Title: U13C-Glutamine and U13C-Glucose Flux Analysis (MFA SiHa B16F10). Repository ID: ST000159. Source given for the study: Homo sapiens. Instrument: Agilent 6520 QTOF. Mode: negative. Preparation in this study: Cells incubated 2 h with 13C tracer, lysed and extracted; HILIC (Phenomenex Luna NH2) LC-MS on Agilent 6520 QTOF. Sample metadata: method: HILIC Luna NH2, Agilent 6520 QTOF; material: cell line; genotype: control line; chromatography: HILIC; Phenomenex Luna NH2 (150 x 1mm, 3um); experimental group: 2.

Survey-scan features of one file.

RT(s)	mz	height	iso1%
1639	491.299	1.3e3	-
1639	332.886	1.2e3	-
1639	279.161	1.2e3	-
1640	287.098	3.3e3	-
1640	318.889	2.2e3	-
1640	254.906	2.1e3	-
1640	297.154	2.0e3	-
1640	423.044	1.3e3	-
1642	413.870	1.8e3	-
1642	267.150	1.8e3	-
1642	581.365	1.3e3	-
1643	253.022	3.6e3	-
1643	288.914	2.0e3	-
1643	359.122	1.6e3	-
1643	477.291	1.2e3	-
1645	254.908	2.2e3	-
1646	346.118	1.9e3	-
1646	196.996	1.9e3	-
1648	433.292	2.1e3	-
1648	463.276	1.3e3	-
1649	146.030	2.0e3	-
1649	705.993	1.1e3	-
1650	272.101	1.1e3	-
1651	261.128	1.5e3	-
1651	483.304	1.2e3	-
1652	379.248	1.2e3	-
1653	318.150	1.6e3	-
1654	492.801	1.3e3	-
1654	270.936	1.3e3	-
1654	287.913	1.2e3	-
1655	705.990	1.4e3	-
1656	295.890	1.6e3	-
1656	347.097	1.3e3	-
1657	192.071	2.2e3	-
1657	361.190	1.8e3	-
1657	334.147	1.4e3	-
1657	291.103	1.3e3	-
1658	210.925	2.5e3	-
1659	603.068	2.3e3	-
1659	519.111	1.6e3	-
1660	254.906	1.7e3	-
1660	265.005	1.4e3	-
1661	314.882	1.5e3	-
1661	311.117	1.4e3	-
1662	360.121	1.6e3	-
1662	260.923	1.4e3	-
1663	217.102	1.2e3	-
1664	433.289	1.5e3	-
1665	468.164	1.6e3	-
1665	647.077	1.2e3	-
1666	265.008	1.4e3	-
1667	545.101	2.8e3	-
1667	413.826	2.5e3	-
1667	418.251	1.2e3	-
1668	427.139	1.7e3	-
1668	311.113	1.5e3	-
1669	209.070	1.3e3	-
1669	449.285	1.2e3	-
1669	463.273	1.2e3	-
1669	569.100	1.2e3	41
1670	272.884	1.3e3	-
1672	705.999	1.4e3	-
1672	444.968	1.1e3	-
1673	409.239	2.4e3	-
1673	448.265	1.1e3	-
1674	157.122	1.2e3	-
1675	439.875	1.3e3	-
1677	177.039	2.5e3	-
1677	413.875	2.0e3	-
1680	364.890	1.8e3	-
1680	788.544	1.3e3	-
1680	983.002	1.3e3	-
1680	332.888	1.2e3	-
1681	455.836	2.0e3	-
1681	255.235	1.7e3	-
1683	318.889	3.3e3	-
1683	275.881	1.5e3	-
1683	270.939	1.3e3	-
1683	550.769	1.2e3	-
1684	330.995	2.2e3	-
1684	260.920	1.5e3	-
1685	480.179	2.7e3	-
1685	314.879	1.7e3	-
1686	205.161	1.6e3	-
1687	436.970	2.9e3	-
1687	288.910	2.7e3	-
1687	843.595	1.4e3	-
1688	577.820	1.3e3	-
1689	515.151	1.4e3	-
1689	293.177	1.2e3	-
1690	210.928	3.3e3	-
1690	699.493	1.6e3	-
1690	481.174	1.4e3	-
1690	656.791	1.2e3	-
1691	518.849	3.2e3	-
1691	270.884	1.9e3	-
1691	176.929	1.5e3	-
1691	277.121	1.4e3	-
1691	287.912	1.2e3	-
1691	844.597	1.1e3	-
1692	842.590	2.4e3	-
1692	314.885	1.3e3	-
1693	816.575	3.7e3	54
1693	265.008	1.5e3	-
1693	723.496	1.4e3	47
1693	235.112	1.3e3	-
1693	539.144	1.2e3	-
1694	285.048	3.5e3	-
1694	469.228	1.7e3	-
1695	247.046	1.9e3	-
1695	461.286	1.3e3	-
1696	578.816	2.7e3	-
1696	517.852	1.8e3	-
1697	477.840	1.8e3	-
1698	195.034	2.3e3	-
1698	270.939	1.5e3	-
1698	494.954	1.4e3	-
1698	306.075	1.4e3	-
1699	176.932	1.5e3	-
1699	441.872	1.4e3	-
1700	660.203	1.4e3	-
1700	192.905	1.4e3	-
1700	442.870	1.3e3	-
1701	380.906	1.6e3	-
1702	585.341	1.9e3	-
1702	263.100	1.3e3	-
1703	261.129	1.5e3	-
1704	345.017	1.5e3	-
1704	475.297	1.3e3	-
1705	134.974	1.2e3	-
1707	196.995	1.4e3	-
1708	447.269	1.4e3	-
1709	177.040	2.7e3	-
1709	233.047	2.2e3	-
1709	176.931	1.6e3	-
1710	313.253	1.3e3	-
1711	264.008	2.6e3	-
1712	168.965	1.2e3	-
1713	295.161	1.4e3	-
1713	209.069	1.2e3	-
1713	93.034	1.2e3	-
1715	519.849	1.5e3	-
1715	325.026	1.5e3	-
1715	369.239	1.3e3	-
1716	469.222	1.8e3	48
1716	263.105	1.2e3	-
1717	553.196	1.6e3	-
1717	441.874	1.3e3	-
1717	553.818	1.3e3	-
1718	434.972	2.3e3	41
1719	367.244	3.0e3	-
1719	312.902	2.2e3	-
1719	233.044	2.0e3	-
1719	407.266	1.5e3	-
1719	768.553	1.4e3	-
1719	291.099	1.3e3	-
1719	752.563	1.2e3	-
1720	249.026	1.2e3	-
1721	500.840	2.0e3	-
1721	176.928	1.5e3	-
1722	637.207	3.1e3	50
1722	339.897	1.4e3	-
1722	364.891	1.4e3	-
1723	194.905	2.8e3	-
1724	265.004	1.7e3	-
1724	120.036	1.3e3	-
1725	333.269	2.3e3	-
1725	602.236	1.6e3	34
1725	367.358	1.2e3	-
1727	407.264	1.2e3	-
1728	659.199	2.9e3	-
1729	413.825	1.5e3	-
1729	168.964	1.4e3	-
1730	325.032	1.5e3	-
1731	465.139	1.9e3	-
1731	390.967	1.2e3	-
1731	290.061	1.1e3	-
1732	194.929	3.5e3	-
1733	477.839	1.5e3	-
1733	361.189	1.4e3	-
1735	660.200	1.8e3	-
1735	293.176	1.4e3	-
1736	261.127	1.2e3	-
1737	176.930	1.5e3	-
1737	579.815	1.4e3	-
1737	325.027	1.3e3	-
1738	132.937	1.3e3	-
1739	355.999	1.2e3	-
1740	235.179	1.3e3	-
1740	295.159	1.3e3	-
1740	794.570	1.2e3	-
1742	270.938	1.3e3	-
1745	399.863	1.6e3	40
1746	399.865	1.2e3	-
1747	330.991	1.7e3	-
1747	390.965	1.6e3	-
1748	177.042	2.4e3	-
1748	334.145	1.7e3	-
1748	413.824	1.5e3	-
1749	194.936	3.4e3	-
1749	439.113	1.4e3	-
1751	413.877	1.5e3	-
1753	357.996	1.3e3	-
1754	247.046	2.4e3	-
1754	120.035	1.2e3	-
1755	885.549	1.9e3	58
1755	599.230	1.4e3	-
1756	194.931	3.6e3	-
1757	416.266	1.1e3	-
1758	192.906	1.1e3	-
1759	233.046	2.2e3	-
1759	361.190	1.3e3	-
1760	983.000	1.8e3	-
1760	330.992	1.5e3	-
1760	432.264	1.5e3	-
1760	196.905	1.3e3	-
1761	193.053	2.5e3	-
1761	263.103	1.2e3	-
1762	325.030	1.6e3	-
1762	297.154	1.2e3	-
1764	233.049	1.6e3	-
1764	192.904	1.2e3	-
1766	210.928	3.6e3	-
1766	415.878	1.3e3	-
1766	277.121	1.1e3	-
1767	747.560	1.6e3	-
1767	265.005	1.3e3	-
1767	441.872	1.2e3	-
1768	465.147	1.5e3	-
1768	494.952	1.3e3	-
1768	448.986	1.3e3	-
1769	318.148	1.6e3	-
1769	354.856	1.3e3	-
1771	413.876	1.4e3	-
1775	444.969	1.2e3	-
1776	519.850	1.2e3	-
1777	176.928	1.4e3	-
1777	806.995	1.2e3	-
1778	295.159	1.2e3	-
1781	196.904	1.4e3	-
1782	265.006	1.3e3	-
1783	259.922	1.5e3	-
1783	919.522	1.2e3	-
1784	254.906	1.6e3	-
1785	353.859	1.2e3	-
1785	155.061	1.1e3	-
1786	746.560	2.6e3	-
1786	330.993	1.5e3	-
1788	291.102	1.3e3	-
1789	996.498	1.5e3	-
1789	334.145	1.2e3	-
1790	176.930	1.6e3	-
1791	332.270	1.7e3	-
1791	291.098	1.3e3	-
1792	872.688	2.2e3	-
1792	270.886	1.3e3	-
1793	272.106	1.1e3	-
1794	918.520	2.0e3	-
1794	415.876	1.3e3	-
1795	192.906	1.2e3	-
1796	770.569	1.6e3	-
1800	196.906	1.4e3	-
1802	270.881	1.3e3	-
1806	413.862	1.2e3	-
1806	830.287	1.2e3	-
1807	793.309	2.9e3	67
1807	726.577	1.9e3	56
1807	355.999	1.2e3	-
1809	367.241	1.4e3	-
1809	409.237	1.2e3	-
1810	177.041	2.6e3	-
1810	312.987	2.1e3	-
1810	831.282	1.2e3	64
1810	339.896	1.1e3	-
1811	465.153	1.2e3	-
1812	448.987	1.2e3	44
1813	194.937	3.7e3	-
1813	259.921	1.3e3	-
1813	120.033	1.2e3	-
1814	247.045	3.3e3	-
1814	312.903	1.6e3	-
1815	291.100	1.5e3	-
1815	265.005	1.2e3	-
1815	727.575	1.2e3	-
1816	873.674	3.2e3	62
1816	844.607	2.0e3	-
1816	829.285	1.7e3	-
1816	196.995	1.5e3	-
1817	233.049	2.1e3	-
1818	290.061	1.3e3	-
1819	195.033	2.0e3	-
1820	194.930	3.3e3	-
1820	1041.041	1.4e3	-
1822	465.123	1.5e3	-
1822	196.905	1.3e3	-
1823	871.690	3.3e3	-
1823	465.174	1.4e3	-
1824	263.104	1.3e3	-
1825	822.590	2.9e3	59
1826	249.034	1.8e3	-
1827	234.922	2.4e3	-
1827	1001.919	1.9e3	-
1828	233.047	2.6e3	-
1830	849.622	1.9e3	-
1830	345.011	1.5e3	-
1830	443.132	1.2e3	-
1832	820.603	3.3e3	54
1835	778.575	1.7e3	-
1835	195.034	1.5e3	-
1835	465.144	1.3e3	-
1836	249.033	2.1e3	-
1836	120.035	1.2e3	-
1837	455.836	1.2e3	-
1840	345.014	1.2e3	-
1841	494.946	1.3e3	-
1842	845.653	1.5e3	-
1842	235.178	1.2e3	-
1843	194.929	3.5e3	-
1844	235.182	1.4e3	-
1845	255.233	2.5e3	-
1845	997.014	1.5e3	-
1845	272.884	1.3e3	-
1847	210.928	3.2e3	-
1847	318.153	1.2e3	-
1847	196.907	1.2e3	-
1851	318.148	1.3e3	-
1852	851.624	1.3e3	-
1855	249.031	1.8e3	-
1855	192.904	1.3e3	-
1858	465.160	1.5e3	-
1859	326.033	1.2e3	-
1860	157.123	1.6e3	-
1862	194.905	2.7e3	23
1862	412.821	1.8e3	-
1863	851.622	1.3e3	-
1863	259.924	1.2e3	-
1864	728.563	1.3e3	58
1864	355.998	1.1e3	-
1865	249.035	2.0e3	-
1866	358.880	1.2e3	-
1867	257.923	1.4e3	-
1867	357.995	1.2e3	-
1868	332.270	1.6e3	-
1868	195.034	1.5e3	-
1868	578.815	1.2e3	-
1871	208.072	3.5e3	-
1875	849.620	3.0e3	-
1875	874.665	1.3e3	-
1876	272.101	1.2e3	-
1877	196.995	1.2e3	-
1878	233.048	2.1e3	-
1878	330.992	1.3e3	-
1878	259.921	1.1e3	-
1879	120.037	1.4e3	-
1880	235.181	1.4e3	-
1881	233.045	2.0e3	-
1884	291.100	1.6e3	-
1885	255.234	2.0e3	20
1885	728.559	2.0e3	-
1886	850.623	1.5e3	-
1887	234.923	2.1e3	-
1889	171.137	1.3e3	-
1889	318.148	1.2e3	-
1891	367.243	1.6e3	-
1896	289.059	3.6e3	-
1901	176.929	1.4e3	-
1901	272.103	1.2e3	-
1901	357.994	1.1e3	-
1902	330.992	1.2e3	-
1905	192.070	1.6e3	-
1905	357.996	1.1e3	-
1906	702.538	1.2e3	70
1906	263.101	1.1e3	-
1907	414.873	2.5e3	-
1908	254.907	1.5e3	-
1909	270.881	1.4e3	-
1910	176.925	1.1e3	-
1913	120.037	1.2e3	-
1917	211.077	2.4e3	-
1918	334.146	1.2e3	-
1921	176.930	1.4e3	-
1923	330.993	1.3e3	-
1924	290.062	1.3e3	-
1925	294.891	1.8e3	-
1925	367.246	1.3e3	-
1926	261.056	1.2e3	-
1928	214.913	1.2e3	-
1929	208.070	3.3e3	-
1929	465.158	1.5e3	-
1929	195.036	1.3e3	-
1931	261.060	1.2e3	-
1933	332.269	1.6e3	-
1934	318.148	1.2e3	-
1935	196.903	1.1e3	-
1938	194.929	3.5e3	-
1938	599.233	1.4e3	-
1939	334.145	1.3e3	-
1940	465.149	1.4e3	-
1940	291.099	1.3e3	-
1941	1041.040	1.2e3	-
